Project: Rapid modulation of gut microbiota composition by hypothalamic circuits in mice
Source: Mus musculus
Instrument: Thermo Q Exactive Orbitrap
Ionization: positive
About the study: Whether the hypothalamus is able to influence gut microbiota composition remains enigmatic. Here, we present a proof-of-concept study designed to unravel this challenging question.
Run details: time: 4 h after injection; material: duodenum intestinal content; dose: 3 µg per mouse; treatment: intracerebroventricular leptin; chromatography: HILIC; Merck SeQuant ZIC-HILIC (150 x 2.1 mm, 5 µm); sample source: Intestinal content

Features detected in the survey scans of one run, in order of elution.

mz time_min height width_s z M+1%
88.039 1.21 8.7e5 13 - -
217.118 1.21 7.9e5 17 - -
114.091 1.21 3.8e5 20 - -
296.135 1.21 3.2e5 17 - -
60.081 1.21 1.3e5 322 - -
100.112 1.21 8.7e4 119 - -
348.191 1.21 7.7e4 13 - -
125.071 1.21 4.0e4 17 - -
533.325 1.26 1.4e6 13 1 29
86.060 1.26 5.8e5 23 - -
303.169 1.26 3.4e5 10 - -
516.299 1.26 3.3e5 16 - -
71.060 1.26 2.9e5 10 - -
174.128 1.26 2.5e5 23 - -
123.020 1.26 2.1e5 23 - -
112.076 1.26 2.0e5 27 - -
138.091 1.26 1.2e5 30 - -
438.357 1.26 1.1e5 13 - -
480.277 1.26 1.1e5 16 - -
108.081 1.26 7.4e4 20 - -
294.227 1.26 7.4e4 152 - -
214.144 1.26 6.1e4 24 - -
232.137 1.26 6.1e4 13 - -
158.117 1.26 5.5e4 23 - -
95.063 1.26 4.2e4 17 - -
181.097 1.26 3.4e4 20 - -
123.099 1.26 3.4e4 20 - -
170.063 1.32 9.1e5 23 1 9
305.185 1.32 7.8e5 10 - -
180.102 1.32 7.4e5 13 - -
106.065 1.32 6.8e5 34 - -
158.096 1.32 6.5e5 13 - -
123.059 1.32 6.4e5 30 - -
187.108 1.32 4.9e5 13 - -
212.164 1.32 3.3e5 13 - -
228.159 1.32 3.1e5 13 - -
164.082 1.32 2.7e5 10 - -
375.274 1.32 1.9e5 16 - -
491.286 1.32 1.4e5 13 - -
406.279 1.32 1.4e5 13 - -
126.091 1.32 1.1e5 47 - -
154.086 1.32 1.1e5 37 - -
371.242 1.32 9.8e4 16 - -
389.254 1.32 9.5e4 37 - -
339.252 1.32 9.2e4 13 - -
335.196 1.32 8.1e4 17 - -
256.154 1.32 7.6e4 17 - -
404.264 1.32 6.6e4 13 - -
144.081 1.32 6.0e4 13 - -
335.221 1.32 5.8e4 17 - -
116.107 1.32 3.9e4 16 - -
358.233 1.37 5.2e5 13 1 17
307.201 1.37 5.0e5 16 - -
64.016 1.37 3.8e5 17 - -
360.212 1.37 2.7e5 20 - -
242.138 1.37 2.4e5 13 - -
79.990 1.37 1.9e5 20 - -
174.112 1.37 1.8e5 17 - -
129.066 1.37 1.6e5 20 - -
243.134 1.37 1.6e5 10 - -
129.102 1.37 1.4e5 23 - -
81.042 1.37 1.1e5 20 - -
123.066 1.37 6.5e4 23 - -
172.097 1.37 4.7e4 23 - -
107.060 1.37 3.2e4 20 - -
212.149 1.43 1.5e6 17 - -
216.123 1.43 7.5e5 23 - -
166.086 1.43 3.9e5 17 - -
346.179 1.43 3.0e5 23 - -
247.111 1.43 2.7e5 17 - -
288.155 1.43 1.8e5 17 - -
186.112 1.43 1.7e5 13 - -
120.081 1.43 9.4e4 46 - -
226.144 1.48 1.4e6 13 - -
239.149 1.48 1.4e6 13 - -
389.268 1.48 1.2e6 20 - -
342.238 1.48 1.2e6 20 1 16
160.097 1.48 1.0e6 17 - -
245.149 1.48 9.6e5 13 - -
279.137 1.48 9.5e5 13 - -
149.074 1.48 8.1e5 13 - -
300.201 1.48 7.8e5 13 - -
356.254 1.48 6.1e5 13 - -
372.249 1.48 5.8e5 20 - -
360.194 1.48 5.7e5 17 - -
529.327 1.48 5.4e5 10 - -
376.189 1.48 4.2e5 10 - -
392.217 1.48 2.5e5 20 - -
407.279 1.48 2.3e5 13 - -
146.081 1.48 1.7e5 13 - -
283.175 1.48 1.2e5 10 - -
140.070 1.48 4.1e4 30 - -
83.050 1.48 3.8e4 69 - -
391.284 1.54 1.3e6 10 - -
119.060 1.54 1.1e6 13 - -
164.082 1.54 7.7e5 13 - -
344.227 1.54 6.5e5 10 - -
80.049 1.54 5.0e5 13 - -
344.261 1.54 4.8e5 10 - -
328.222 1.54 4.5e5 20 - -
415.200 1.54 4.2e5 10 - -
115.050 1.54 3.8e5 13 - -
330.246 1.54 2.7e5 10 - -
204.123 1.54 2.7e5 13 - -
372.292 1.54 2.7e5 17 - -
146.060 1.54 1.6e5 20 - -
224.074 1.54 1.4e5 10 - -
83.081 1.54 1.2e5 20 - -
156.077 1.54 1.0e5 13 - -
92.002 1.54 8.6e4 13 - -
105.045 1.54 8.1e4 27 - -
390.205 1.54 7.4e4 17 - -
274.183 1.54 5.6e4 23 - -
217.118 1.59 7.8e5 17 - -
314.207 1.59 7.8e5 13 - -
443.286 1.59 6.5e5 13 - -
469.301 1.59 4.0e5 10 - -
401.238 1.59 3.2e5 13 - -
439.291 1.59 1.6e5 10 - -
457.301 1.59 1.3e5 13 - -
142.123 1.59 5.1e4 53 - -
385.244 1.65 1.2e6 13 1 20
246.152 1.65 6.6e5 27 1 13
388.254 1.65 6.3e5 13 - -
302.171 1.65 4.9e5 10 - -
170.117 1.65 3.2e5 17 - -
401.185 1.65 2.8e5 13 - -
152.107 1.65 2.2e5 17 - -
802.676 1.65 1.7e5 10 - -
229.154 1.65 1.4e5 23 - -
230.165 1.65 1.4e5 13 - -
128.107 1.65 1.3e5 23 - -
441.270 1.65 1.1e5 13 - -
323.160 1.65 8.1e4 20 - -
250.159 1.65 6.6e4 13 - -
103.955 1.65 5.4e4 43 - -
228.123 1.65 3.9e4 30 - -
164.093 1.70 1.3e6 13 - -
417.216 1.70 1.3e6 10 - -
718.581 1.70 9.6e5 13 - -
427.291 1.70 6.7e5 13 1 27
231.134 1.70 5.9e5 23 1 21
243.170 1.70 3.1e5 13 - -
340.084 1.70 2.9e5 13 - -
198.112 1.70 2.8e5 13 - -
227.175 1.70 2.0e5 27 - -
202.107 1.70 1.9e5 13 - -
455.286 1.70 1.8e5 13 - -
357.111 1.70 1.7e5 13 - -
400.244 1.70 1.4e5 10 - -
347.181 1.70 1.4e5 17 - -
387.223 1.70 1.4e5 13 - -
484.363 1.76 8.8e5 17 1 31
472.276 1.76 4.1e5 13 - -
187.144 1.76 3.2e5 17 - -
479.249 1.76 2.7e5 10 - -
484.312 1.76 1.6e5 23 - -
556.367 1.76 9.7e4 17 - -
204.069 1.76 9.0e4 10 - -
103.095 1.76 3.9e4 50 - -
346.197 1.82 9.9e5 13 - -
178.089 1.82 9.7e5 13 - -
245.149 1.82 8.0e5 17 - -
376.153 1.82 6.7e5 13 - -
432.280 1.82 4.8e5 13 - -
178.122 1.82 1.4e5 17 - -
348.158 1.82 1.4e5 23 - -
483.317 1.82 1.3e5 17 - -
357.213 1.82 8.8e4 10 - -
301.175 1.82 5.0e4 30 - -
247.128 1.87 8.2e5 13 - -
261.144 1.87 8.1e5 13 - -
154.050 1.87 6.7e5 13 - -
114.055 1.87 5.6e5 10 - -
184.097 1.87 4.8e5 13 - -
227.139 1.87 4.4e5 13 - -
245.095 1.87 4.2e5 10 - -
190.107 1.87 3.7e5 13 - -
464.300 1.87 3.5e5 13 - -
482.330 1.87 2.8e5 13 - -
127.087 1.87 2.4e5 16 - -
569.365 1.87 2.3e5 20 - -
83.040 1.87 2.1e5 50 - -
473.297 1.87 2.0e5 16 - -
185.092 1.87 1.8e5 20 - -
218.102 1.87 1.6e5 10 - -
214.107 1.87 1.3e5 16 - -
425.289 1.87 1.3e5 20 - -
272.131 1.87 1.3e5 20 - -
326.207 1.87 1.2e5 13 - -
477.237 1.87 1.1e5 10 - -
442.316 1.87 1.1e5 23 - -
161.092 1.87 1.1e5 13 - -
81.042 1.87 1.1e5 16 - -
293.149 1.87 1.1e5 30 - -
102.055 1.87 1.0e5 16 - -
256.129 1.87 8.7e4 16 - -
316.132 1.87 7.8e4 13 - -
471.281 1.87 7.6e4 13 - -
390.169 1.87 6.8e4 26 - -
314.170 1.87 6.8e4 13 - -
287.160 1.87 6.1e4 20 - -
356.217 1.87 6.0e4 26 - -
517.302 1.87 4.1e4 30 - -
90.055 1.93 1.5e6 16 - -
130.159 1.93 1.3e6 33 - -
314.207 1.93 1.2e6 13 - -
74.096 1.93 9.8e5 96 - -
286.176 1.93 9.0e5 10 - -
399.260 1.93 7.9e5 16 1 19
472.222 1.93 6.5e5 23 1 22
316.186 1.93 6.1e5 10 - -
376.222 1.93 6.0e5 17 - -
277.121 1.93 5.4e5 13 - -
88.076 1.93 4.9e5 92 - -
208.064 1.93 4.4e5 13 - -
130.061 1.93 4.1e5 13 - -
415.255 1.93 3.7e5 16 1 13
176.037 1.93 3.6e5 13 - -
105.042 1.93 3.5e5 53 - -
390.235 1.93 3.4e5 13 - -
401.239 1.93 3.2e5 13 - -
501.291 1.93 3.2e5 10 - -
154.062 1.93 3.0e5 13 - -
413.239 1.93 2.8e5 10 - -
241.118 1.93 2.7e5 13 - -
172.097 1.93 2.7e5 13 - -
360.212 1.93 2.6e5 13 - -
498.327 1.93 2.6e5 13 - -
213.123 1.93 2.5e5 33 - -
459.281 1.93 2.4e5 13 - -
470.296 1.93 2.2e5 16 - -
230.102 1.93 2.2e5 13 - -
371.228 1.93 2.1e5 20 - -
234.185 1.93 1.9e5 13 - -
141.113 1.93 1.9e5 56 - -
124.100 1.93 1.9e5 13 - -
215.139 1.93 1.8e5 13 - -
431.232 1.93 1.7e5 13 - -
218.121 1.93 1.7e5 13 - -
404.204 1.93 1.7e5 16 - -
364.186 1.93 1.6e5 13 - -
290.142 1.93 1.3e5 16 - -
279.133 1.93 1.3e5 13 - -
188.092 1.93 1.3e5 20 - -
463.221 1.93 1.3e5 10 - -
433.211 1.93 1.2e5 27 - -
501.335 1.93 1.2e5 16 - -
168.065 1.93 1.2e5 13 - -
229.118 1.93 1.2e5 16 - -
512.342 1.93 9.9e4 20 - -
405.180 1.93 9.9e4 13 - -
182.081 1.93 9.8e4 23 - -
500.307 1.93 9.5e4 16 - -
372.212 1.93 9.4e4 30 - -
457.265 1.93 9.1e4 20 - -
128.071 1.93 8.8e4 16 - -
232.118 1.93 8.0e4 23 - -
284.160 1.93 7.8e4 16 - -
111.055 1.93 7.0e4 43 - -
143.082 1.93 6.8e4 53 - -
168.077 1.93 5.8e4 119 - -
447.227 1.93 5.7e4 36 - -
125.071 1.93 5.6e4 56 - -
107.060 1.93 5.4e4 46 - -
267.172 1.93 5.3e4 119 - -
119.090 1.93 5.3e4 79 - -
535.330 1.93 5.1e4 27 - -
117.074 1.93 5.1e4 86 - -
162.112 1.93 4.4e4 20 - -
151.061 1.98 1.0e6 46 1 7
173.128 1.98 7.8e5 13 - -
277.154 1.98 3.8e5 10 - -
476.306 1.98 3.0e5 16 1 26
504.248 1.98 2.8e5 10 - -
344.217 1.98 2.4e5 20 - -
549.415 1.98 2.2e5 13 - -
259.165 1.98 2.2e5 20 - -
528.339 1.98 1.5e5 13 - -
166.123 1.98 1.3e5 16 - -
486.290 1.98 1.0e5 23 - -
197.092 1.98 7.3e4 20 - -
485.296 1.98 6.5e4 13 - -
200.128 1.98 5.9e4 30 - -
408.310 1.98 5.3e4 30 - -
225.123 1.98 4.6e4 20 - -
844.686 2.03 1.2e6 16 1 50
298.096 2.03 5.4e5 10 - -
417.234 2.03 4.5e5 13 - -
123.085 2.03 3.3e5 23 - -
155.118 2.03 2.5e5 40 - -
526.269 2.03 2.0e5 13 - -
842.671 2.03 1.3e5 13 - -
399.223 2.03 1.1e5 13 - -
116.107 2.03 3.5e4 63 - -
444.245 2.09 1.2e6 13 1 21
249.090 2.09 9.6e5 13 - -
164.074 2.09 6.5e5 10 - -
461.271 2.09 5.4e5 13 - -
497.358 2.09 3.1e5 13 - -
185.128 2.09 2.8e5 16 - -
332.163 2.09 2.5e5 16 - -
425.239 2.09 2.1e5 13 - -
466.316 2.09 2.0e5 13 - -
170.081 2.09 1.9e5 13 - -
816.655 2.09 1.7e5 13 1 56
483.343 2.09 1.5e5 13 - -
334.142 2.09 1.5e5 26 - -
480.331 2.09 1.4e5 16 1 38
295.128 2.09 1.3e5 16 - -
832.686 2.09 9.2e4 23 1 48
159.113 2.09 7.8e4 23 - -
510.327 2.09 7.4e4 16 - -
342.202 2.09 5.5e4 30 - -
97.076 2.09 3.7e4 66 - -
408.293 2.14 1.3e6 13 1 25
551.285 2.14 9.4e5 13 - -
183.113 2.14 4.0e5 13 - -
790.639 2.14 2.3e5 16 1 47
818.670 2.14 2.1e5 20 1 50
595.378 2.14 1.6e5 20 1 42
441.270 2.14 1.5e5 10 - -
144.065 2.14 1.3e5 13 - -
95.063 2.14 5.0e4 30 - -
274.139 2.20 1.4e6 13 1 14
884.543 2.20 7.9e5 16 1 52
526.323 2.20 7.6e5 13 - -
139.112 2.20 6.0e5 13 - -
291.100 2.20 5.2e5 13 - -
762.607 2.20 2.7e5 13 1 47
199.108 2.20 2.6e5 13 - -
520.332 2.20 2.1e5 13 - -
571.428 2.20 2.1e5 13 2 77
402.169 2.20 1.7e5 10 - -
860.542 2.20 1.7e5 13 - -
278.211 2.20 1.6e5 13 - -
447.260 2.20 1.6e5 13 - -
389.185 2.20 1.5e5 13 - -
514.322 2.20 8.9e4 26 - -
387.223 2.20 8.9e4 20 - -
552.375 2.20 8.4e4 13 - -
158.081 2.20 7.8e4 20 - -
529.330 2.20 7.7e4 13 - -
862.556 2.20 7.4e4 13 - -
548.325 2.20 5.1e4 26 - -
226.165 2.20 4.1e4 86 - -
544.314 2.20 4.1e4 20 - -
176.074 2.25 6.0e5 13 - -
597.306 2.25 2.5e5 20 1 28
288.155 2.25 2.1e5 13 - -
180.081 2.25 7.3e4 20 - -
344.181 2.25 4.8e4 23 - -
329.324 2.25 4.4e4 86 - -
105.953 2.25 3.5e4 59 - -
144.175 2.25 3.3e4 63 - -
100.076 2.31 1.2e6 89 - -
413.275 2.31 1.2e6 13 1 21
90.091 2.31 6.8e5 148 - -
250.093 2.31 4.9e5 17 - -
141.102 2.31 4.8e5 13 - -
332.181 2.31 4.2e5 17 - -
286.176 2.31 2.9e5 13 - -
364.186 2.31 1.3e5 20 - -
433.244 2.31 1.2e5 13 - -
204.087 2.31 1.1e5 13 - -
443.232 2.31 8.4e4 13 - -
158.096 2.31 8.3e4 16 - -
557.413 2.31 7.1e4 13 - -
106.053 2.31 6.8e4 99 - -
162.095 2.31 6.8e4 13 - -
385.272 2.31 6.5e4 23 - -
95.063 2.31 5.0e4 46 - -
123.051 2.31 4.3e4 13 - -
433.211 2.31 4.3e4 13 - -
354.336 2.31 3.7e4 63 - -
108.057 2.31 3.6e4 26 - -
455.249 2.31 3.3e4 13 - -
246.097 2.31 3.2e4 23 - -
130.159 2.36 1.4e6 49 - -
836.543 2.36 1.2e6 13 1 47
496.312 2.36 1.0e6 13 1 25
435.190 2.36 7.7e5 13 - -
357.213 2.36 7.6e5 16 1 19
427.255 2.36 6.0e5 13 1 22
838.557 2.36 5.8e5 13 1 43
84.057 2.36 5.2e5 26 - -
217.118 2.36 5.1e5 16 - -
340.230 2.36 4.6e5 13 - -
272.160 2.36 4.3e5 13 - -
445.265 2.36 2.8e5 13 - -
482.329 2.36 2.7e5 13 - -
330.202 2.36 1.7e5 20 - -
182.985 2.36 1.5e5 106 - -
261.144 2.36 1.4e5 17 - -
171.113 2.36 1.2e5 13 - -
200.092 2.36 1.1e5 13 - -
126.091 2.36 9.3e4 10 - -
394.197 2.36 8.6e4 13 - -
234.079 2.36 8.3e4 23 - -
180.102 2.36 4.7e4 30 - -
